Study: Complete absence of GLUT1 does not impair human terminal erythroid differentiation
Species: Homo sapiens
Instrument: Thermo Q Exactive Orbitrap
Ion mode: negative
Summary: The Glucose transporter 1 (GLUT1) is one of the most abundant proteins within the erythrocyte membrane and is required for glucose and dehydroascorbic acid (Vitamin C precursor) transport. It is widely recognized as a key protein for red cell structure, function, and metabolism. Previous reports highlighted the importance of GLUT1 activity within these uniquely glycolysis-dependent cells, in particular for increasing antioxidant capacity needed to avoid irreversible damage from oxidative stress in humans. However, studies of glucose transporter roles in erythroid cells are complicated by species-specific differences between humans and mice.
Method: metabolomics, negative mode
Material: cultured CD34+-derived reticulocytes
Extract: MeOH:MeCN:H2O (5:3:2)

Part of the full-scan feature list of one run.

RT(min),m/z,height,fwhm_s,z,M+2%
0.50,342.044,4.3e5,3,1,3
0.50,419.987,2.8e5,2,1,-
0.50,663.113,1.8e5,2,1,7
0.50,364.026,6.4e4,2,1,-
0.51,302.051,2.2e6,5,1,2
0.51,240.051,5.5e5,3,1,1
0.51,110.023,8.6e4,2,1,-
0.52,320.062,3.0e6,5,1,2
0.52,422.087,1.9e5,3,1,4
0.52,286.934,9.0e4,4,1,-
0.52,216.050,8.9e4,4,1,-
0.52,586.021,8.2e4,2,1,6
0.52,608.003,6.7e4,3,1,-
0.53,579.026,3.2e5,3,1,6
0.53,506.054,7.7e4,3,1,-
0.53,742.068,7.7e4,5,1,-
0.53,530.911,5.5e4,3,1,-
0.53,87.007,5.4e4,2,-,-
0.53,166.974,4.1e5,5,-,-
0.53,418.029,3.4e5,3,1,3
0.53,611.144,3.1e5,5,1,12
0.53,305.068,9.7e4,5,2,-
0.53,354.061,9.5e4,4,-,-
0.53,265.955,7.5e4,5,-,-
0.54,362.919,5.2e4,2,-,-
0.55,282.953,5.5e4,3,-,-
0.57,264.952,2.1e6,5,-,-
0.57,149.008,8.0e5,2,1,-
0.57,112.936,1.7e5,3,-,-
0.57,304.078,1.6e5,5,1,-
0.57,261.072,6.8e4,5,-,-
0.57,604.069,6.3e4,4,-,-
0.57,271.057,5.2e4,3,-,-
0.57,191.019,1.9e7,3,1,1
0.57,111.007,2.1e6,3,1,1
0.57,133.013,1.6e6,2,1,1
0.57,505.988,1.4e6,5,1,3
0.57,147.028,1.1e6,3,1,-
0.57,129.018,6.6e5,3,1,-
0.57,184.985,6.2e5,4,1,2
0.57,606.074,5.5e5,5,1,7
0.57,173.008,5.3e5,3,1,-
0.57,338.988,3.7e5,5,-,-
0.57,115.002,3.0e5,3,1,-
0.57,565.047,2.6e5,4,-,-
0.57,85.028,2.2e5,3,1,-
0.57,275.017,1.6e5,5,-,-
0.57,356.999,1.4e5,2,-,-
0.57,317.057,1.2e5,4,-,-
0.57,349.055,1.2e5,3,1,15
0.57,289.033,1.2e5,2,-,-
0.57,289.067,7.3e4,5,1,-
0.57,362.929,7.0e4,2,-,-
0.57,300.049,6.2e4,3,-,-
0.57,625.948,5.5e4,2,-,-
0.58,259.022,8.7e5,3,1,-
0.58,87.007,3.4e5,3,-,-
0.58,241.011,1.2e5,2,-,-
0.58,393.108,1.1e5,2,-,-
0.58,244.022,5.8e4,2,-,-
0.58,194.945,3.1e6,2,-,-
0.58,176.935,2.3e6,2,-,-
0.58,292.923,4.7e5,2,-,-
0.58,251.070,3.4e5,2,-,-
0.58,314.905,2.3e5,2,-,-
0.58,158.924,1.6e5,2,-,-
0.58,261.038,1.5e5,3,-,-
0.58,412.882,1.2e5,1,-,-
0.58,168.989,9.9e4,2,-,-
0.58,229.011,9.2e4,2,-,-
0.58,390.900,9.1e4,1,-,-
0.58,196.894,9.0e4,3,-,-
0.58,523.076,8.3e4,2,-,-
0.58,196.950,7.3e4,2,-,-
0.58,319.043,6.7e4,2,-,-
0.58,188.865,5.2e4,2,-,-
0.58,585.077,5.2e4,2,-,-
0.58,425.080,5.2e4,2,-,-
0.59,171.005,7.5e5,3,-,-
0.59,426.022,4.7e5,3,1,-
0.59,96.968,3.5e7,2,-,-
0.59,78.957,7.1e6,2,-,-
0.59,146.044,3.6e6,2,1,-
0.59,132.945,3.4e6,2,-,-
0.59,179.055,3.3e6,2,1,1
0.59,132.029,2.2e6,2,1,-
0.59,134.942,1.2e6,2,-,-
0.59,261.028,5.6e5,2,1,4
0.59,216.928,3.6e5,2,-,-
0.59,98.972,3.1e5,2,-,-
0.59,161.044,2.5e5,2,1,-
0.59,117.018,1.9e5,3,-,-
0.59,102.054,1.9e5,2,-,-
0.59,308.098,1.8e5,2,-,-
0.59,198.917,1.3e5,2,-,-
0.59,245.043,1.2e5,2,-,-
0.59,267.072,1.0e5,2,-,-
0.59,193.978,5.8e4,1,-,-
0.60,154.927,2.3e6,1,-,-
0.60,212.886,1.2e6,1,-,-
0.60,128.034,9.7e5,2,1,-
0.60,290.088,8.9e5,1,1,-
0.60,156.924,7.3e5,1,-,-
0.60,134.893,6.6e5,4,-,-
0.60,162.841,4.6e5,2,-,-
0.60,164.839,3.7e5,1,-,-
0.60,149.044,3.6e5,2,-,-
0.60,135.028,3.5e5,2,-,-
0.60,136.916,3.4e5,1,-,-
0.60,104.034,2.7e5,1,-,-
0.60,253.086,2.4e5,2,-,-
0.60,352.783,2.3e5,1,-,-
0.60,162.040,2.1e5,2,-,-
0.60,128.891,2.0e5,1,-,-
0.60,274.887,1.8e5,1,-,-
0.60,166.834,1.7e5,1,-,-
0.60,204.004,1.7e5,1,-,-
0.60,326.064,1.6e5,1,-,-
0.60,142.972,1.4e5,2,-,-
0.60,135.893,1.1e5,1,-,-
0.60,232.082,1.0e5,1,-,-
0.60,189.988,9.6e4,2,-,-
0.60,113.034,9.3e4,1,-,-
0.60,424.139,8.7e4,1,-,-
0.60,176.055,7.7e4,2,-,-
0.60,304.061,7.6e4,1,-,-
0.60,168.831,7.0e4,1,-,-
0.60,131.033,5.7e4,3,-,-
0.60,168.027,5.5e4,2,-,-
0.60,92.926,2.2e7,1,-,-
0.60,94.923,1.5e7,1,-,-
0.60,306.076,6.1e6,1,1,4
0.60,268.801,4.7e6,1,-,-
0.60,270.798,3.1e6,1,-,-
0.60,266.803,2.9e6,1,-,-
0.60,152.882,2.2e6,1,-,-
0.60,150.885,2.2e6,1,-,-
0.60,145.060,2.0e6,1,1,-
0.60,284.775,1.6e6,1,-,-
0.60,210.841,1.5e6,1,-,-
0.60,208.844,1.2e6,1,-,-
0.60,286.772,1.0e6,1,-,-
0.60,272.795,9.9e5,1,-,-
0.60,108.900,8.8e5,1,-,-
0.60,282.777,7.9e5,1,-,-
0.60,212.838,7.9e5,1,-,-
0.60,326.759,7.8e5,1,-,-
0.60,154.879,6.8e5,1,-,-
0.60,328.756,6.8e5,1,-,-
0.60,119.945,6.7e5,1,-,-
0.60,110.897,5.6e5,1,-,-
0.60,288.769,3.4e5,1,-,-
0.60,226.815,3.1e5,1,-,-
0.60,131.045,2.8e5,1,-,-
0.60,234.868,2.7e5,1,-,-
0.60,136.890,2.6e5,4,-,-
0.60,121.942,2.6e5,1,-,-
0.60,294.824,2.2e5,1,-,-
0.60,236.865,1.8e5,1,-,-
0.60,347.039,1.7e5,1,-,-
0.60,111.018,1.4e5,2,-,-
0.60,287.052,1.4e5,2,-,-
0.60,168.856,1.1e5,1,-,-
0.60,368.757,1.0e5,1,-,-
0.60,272.088,9.7e4,1,-,-
0.60,112.894,8.5e4,1,-,-
0.60,308.801,8.3e4,1,-,-
0.60,366.759,6.3e4,1,-,-
0.60,121.028,5.9e4,4,-,-
0.61,102.955,3.1e6,2,-,-
0.61,89.023,1.6e6,2,1,-
0.61,116.971,1.4e6,2,-,-
0.61,104.952,1.0e6,2,-,-
0.61,328.058,7.7e5,1,1,-
0.61,278.829,5.2e5,1,-,-
0.61,118.968,5.0e5,1,-,-
0.61,276.832,4.1e5,1,-,-
0.61,218.873,4.0e5,1,-,-
0.61,203.020,4.0e5,1,-,-
0.61,220.870,3.6e5,1,-,-
0.61,280.826,3.0e5,1,-,-
0.61,160.914,2.9e5,1,-,-
0.61,116.927,2.7e5,2,-,-
0.61,386.017,2.7e5,1,-,-
0.61,286.861,2.6e5,1,-,-
0.61,288.858,2.2e5,1,-,-
0.61,410.967,2.1e5,1,-,-
0.61,377.085,2.0e5,2,-,-
0.61,162.911,1.9e5,1,-,-
0.61,294.803,1.9e5,1,-,-
0.61,164.956,1.9e5,2,-,-
0.61,146.982,1.7e5,1,-,-
0.61,412.964,1.6e5,1,-,-
0.61,292.806,1.6e5,1,-,-
0.61,470.923,1.4e5,1,-,-
0.61,205.017,1.4e5,1,-,-
0.61,232.889,1.3e5,1,-,-
0.61,118.929,1.1e5,2,-,-
0.61,296.800,9.6e4,1,-,-
0.61,484.899,8.7e4,1,-,-
0.61,344.032,8.6e4,1,-,-
0.61,275.054,8.1e4,2,-,-
0.61,161.993,7.6e4,1,-,-
0.61,124.006,7.1e4,2,-,-
0.61,83.023,6.9e4,4,-,-
0.61,318.848,6.5e4,2,-,-
0.61,379.082,5.3e4,1,-,-
0.62,295.050,4.5e6,2,1,35
0.62,215.032,1.9e6,2,1,34
0.62,322.069,5.4e5,1,-,-
0.62,88.039,3.2e5,2,-,-
0.62,353.008,3.0e5,2,-,-
0.62,71.012,2.7e5,2,-,-
0.62,355.005,2.0e5,1,-,-
0.62,74.023,2.0e5,2,-,-
0.62,170.943,1.8e5,4,-,-
0.62,129.974,1.6e5,1,-,-
0.62,242.918,1.5e5,1,-,-
0.62,157.010,1.4e5,1,-,-
0.62,118.049,1.2e5,2,-,-
0.62,422.992,1.1e5,1,-,-
0.62,324.921,1.1e5,1,-,-
0.62,486.897,1.1e5,1,-,-
0.62,428.938,1.0e5,1,-,-
0.62,298.887,9.6e4,1,-,-
0.62,79.955,9.1e4,1,-,-
0.62,426.941,7.9e4,1,-,-
0.62,312.903,7.9e4,2,-,-
0.62,370.979,7.6e4,1,-,-
0.62,198.974,7.5e4,2,-,-
0.62,217.047,7.2e4,2,-,-
0.62,480.952,6.6e4,1,-,-
0.62,299.043,6.2e4,2,-,-
0.62,357.050,5.5e4,1,-,-
0.62,350.040,5.3e4,1,-,-
0.62,396.045,5.3e4,2,-,-
0.62,237.091,3.5e7,2,1,4
0.62,305.078,5.4e6,2,-,-
0.62,319.094,1.4e6,2,1,3
0.62,497.172,1.1e6,1,1,6
0.62,311.024,6.4e5,1,-,-
0.62,321.052,5.4e5,2,-,-
0.62,373.066,4.7e5,2,1,-
0.62,181.071,4.1e5,2,-,-
0.62,363.037,3.4e5,1,-,-
0.62,313.021,2.8e5,1,-,-
0.62,431.024,2.3e5,2,-,-
0.62,513.145,2.3e5,1,1,12
0.62,101.023,2.0e5,3,-,-
0.62,238.089,2.0e5,2,-,-
0.62,156.026,2.0e5,2,-,-
0.62,307.074,2.0e5,1,-,-
0.62,252.947,1.8e5,4,-,-
0.62,113.023,1.7e5,2,-,-
0.62,335.068,1.6e5,2,-,-
0.62,213.048,1.5e5,2,-,-
0.62,401.097,1.4e5,1,-,-
0.62,446.998,1.3e5,1,-,-
0.62,420.996,1.3e5,1,-,-
0.62,555.130,1.3e5,1,-,-
0.62,565.159,1.2e5,1,-,-
0.62,445.040,1.2e5,1,-,-
0.62,334.950,1.1e5,3,-,-
0.62,348.966,1.0e5,2,-,-
0.62,436.969,1.0e5,1,-,-
0.62,365.034,1.0e5,2,-,-
0.62,475.190,9.3e4,1,-,-
0.62,377.053,9.0e4,1,-,-
0.62,142.011,8.8e4,2,-,-
0.62,499.012,8.5e4,1,-,-
0.62,513.027,7.9e4,1,-,-
0.62,240.928,7.2e4,7,-,-
0.62,488.983,7.1e4,1,-,-
0.62,280.978,7.0e4,2,-,-
0.62,254.944,6.8e4,4,-,-
0.62,523.056,6.7e4,2,-,-
0.62,433.021,6.7e4,1,-,-
0.62,438.967,6.6e4,1,-,-
0.62,379.011,6.3e4,1,-,-
0.62,448.995,5.7e4,1,-,-
0.62,571.107,5.6e4,3,-,-
0.62,623.117,5.4e4,1,-,-
0.62,504.957,5.3e4,1,-,-
0.62,485.058,5.3e4,2,-,-
0.63,127.000,2.4e6,7,1,-
0.63,141.015,1.7e6,5,1,-
0.63,88.039,2.7e5,1,-,-
0.63,387.082,2.4e5,1,-,-
0.63,209.003,2.3e5,6,-,-
0.63,441.053,1.8e5,2,-,-
0.63,291.007,1.7e5,6,1,-
0.63,455.069,1.4e5,2,1,-
0.63,223.019,1.4e5,3,-,-
0.63,346.055,1.4e5,1,-,-
0.63,320.934,1.1e5,6,-,-
0.63,389.040,9.0e4,2,-,-
0.63,457.027,8.9e4,2,-,-
0.63,156.990,8.7e4,7,-,-
0.63,469.084,7.9e4,2,-,-
0.63,373.010,7.8e4,6,-,-
0.63,514.986,5.9e4,2,-,-
0.63,323.050,5.5e4,2,-,-
0.63,509.040,5.5e4,2,-,-
0.63,403.055,5.2e4,2,-,-
0.63,461.014,5.2e4,1,-,-
0.63,364.118,5.2e4,1,-,-
0.63,662.101,6.7e4,1,-,-
0.64,114.054,6.1e4,2,-,-
0.65,218.103,1.3e5,1,-,-
0.66,238.931,2.2e5,7,1,-
0.66,306.919,1.3e5,6,1,34
0.66,254.905,6.0e4,9,-,-
0.67,322.893,6.8e4,6,-,-
0.68,112.984,3.1e6,9,1,1
0.68,180.972,5.6e5,8,1,1
0.68,262.976,4.8e5,6,1,2
0.68,194.988,3.1e5,7,1,-
0.68,330.963,2.9e5,5,1,3
0.68,276.991,2.7e5,6,1,-
0.68,344.979,1.8e5,6,1,-
0.68,278.950,1.2e5,6,-,-
0.68,358.995,1.2e5,6,-,-
0.68,414.925,8.6e4,5,-,-
0.68,360.953,8.6e4,5,1,7
0.68,292.966,5.9e4,7,-,-
0.68,374.968,5.5e4,6,-,-
0.69,248.960,7.5e5,6,1,2
0.69,316.947,3.5e5,5,1,2
0.69,332.922,1.8e5,6,1,7
0.69,346.937,1.5e5,5,1,6
0.69,384.935,1.1e5,5,1,-
0.69,398.950,1.1e5,5,1,-
0.69,400.909,9.7e4,6,1,-
0.69,482.912,7.7e4,5,1,9
0.69,468.896,6.9e4,5,1,-
0.69,496.927,6.1e4,5,-,-
0.69,466.938,5.8e4,4,-,-
0.71,264.934,2.2e5,7,1,7
0.72,196.946,8.1e4,7,-,-
0.72,348.895,6.2e4,6,-,-
0.76,128.958,1.9e5,12,-,-
0.76,220.965,8.5e4,8,-,-
0.76,288.953,6.2e4,9,-,-
0.81,218.949,6.0e4,15,-,-
0.87,84.989,7.4e4,16,-,-
0.99,121.028,8.1e4,10,1,-
1.55,134.893,1.4e5,17,-,-
1.61,172.993,5.3e4,22,-,-
1.68,359.125,6.5e4,2,1,-
1.69,245.093,4.8e6,2,1,-
1.69,313.080,2.5e5,2,-,-
1.69,203.082,1.6e5,2,1,-
1.71,353.049,1.2e6,2,1,4
1.71,371.059,2.7e5,2,1,-
1.71,307.112,1.2e5,2,1,-
1.71,375.031,9.6e4,2,-,-
1.71,182.008,7.5e4,2,-,-
1.72,221.081,4.6e5,2,1,-
1.72,168.988,2.2e5,2,-,-
1.72,192.048,1.2e5,2,-,-
1.72,212.978,7.9e4,2,-,-
1.72,158.977,7.3e4,16,-,-
1.72,313.119,5.6e4,5,1,-
1.72,333.091,5.2e4,2,-,-
1.73,171.102,1.6e5,4,1,-
1.73,245.139,1.1e5,2,-,-
1.73,197.019,5.1e4,2,-,-
1.79,299.044,3.2e5,5,-,-
1.79,157.122,9.1e4,28,1,-
1.80,112.984,4.1e5,9,1,-
1.80,89.023,2.8e5,14,1,-
1.80,83.023,9.2e4,24,-,-
1.80,318.979,6.0e4,2,-,-
1.81,239.077,3.0e6,6,1,7
1.81,285.083,1.1e6,6,1,6
1.81,121.028,3.6e5,2,1,-
1.81,275.054,2.7e5,6,-,-
1.81,240.077,2.1e5,6,1,6
1.81,127.000,1.2e5,8,-,-
1.81,277.051,1.1e5,5,-,-
1.81,299.098,1.1e5,5,1,7
1.81,221.066,1.0e5,6,-,-
1.81,307.065,8.5e4,6,1,7
1.81,443.141,7.6e4,5,1,12
1.81,102.955,6.5e4,8,-,-
1.81,339.003,5.4e4,6,1,18
1.82,368.976,7.4e4,2,-,-
1.83,421.187,1.4e5,2,1,-
1.83,197.060,1.0e5,18,-,-
1.83,194.905,6.5e4,12,-,-
1.84,165.040,1.0e6,2,1,7
1.84,211.046,1.5e5,2,-,-
1.84,149.008,1.2e5,3,-,-
1.84,166.039,1.0e5,2,-,-
1.85,242.176,6.6e5,2,1,-
1.85,310.163,5.2e4,2,-,-
1.86,223.028,8.1e5,4,1,9
1.86,241.038,2.5e5,3,-,-
1.86,144.044,2.3e5,3,1,-
1.86,224.027,1.1e5,3,1,5
